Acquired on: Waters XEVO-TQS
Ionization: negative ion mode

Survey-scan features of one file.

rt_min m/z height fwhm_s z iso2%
0.57 245.963 4.9e7 11 - -
0.57 245.899 4.7e7 11 - -
0.57 245.771 4.6e7 11 - -
0.57 245.707 4.5e7 11 - -
0.57 245.835 4.3e7 11 - -
0.57 246.091 4.1e7 11 - -
0.57 246.027 3.9e7 11 - -
0.57 245.579 3.7e7 11 - -
0.57 245.643 3.7e7 11 - -
0.57 245.515 3.6e7 11 - -
0.57 246.155 3.3e7 11 - -
0.57 245.451 3.1e7 11 - -
0.57 246.219 2.5e7 11 - -
0.57 245.387 1.8e7 11 - -
0.57 246.283 1.4e7 16 - -
0.66 239.049 1.4e7 18 - -
0.66 238.793 1.2e7 16 - -
0.66 238.921 1.1e7 13 - -
0.66 239.113 1.0e7 13 - -
0.66 238.601 1.0e7 13 - -
0.66 238.857 8.7e6 24 - -
0.66 158.703 7.4e6 37 - -
0.66 158.639 6.4e6 37 - -
0.66 159.216 5.1e6 24 - -
0.70 158.832 8.0e6 29 - -
0.70 164.722 8.0e6 21 - -
0.70 158.960 6.4e6 29 - -
0.70 159.088 5.9e6 32 - -
0.75 117.025 1.4e7 21 - -
0.75 325.217 1.4e7 13 - -
0.75 116.833 1.3e7 21 - -
0.75 116.769 1.3e7 26 - -
0.75 117.089 1.3e7 24 - -
0.75 324.961 1.3e7 11 - -
0.75 324.897 1.1e7 13 - -
0.75 171.060 1.1e7 16 - -
0.75 116.704 1.0e7 26 - -
0.75 324.705 8.9e6 13 - -
0.75 171.124 8.6e6 16 - -
0.75 171.188 7.6e6 21 - -
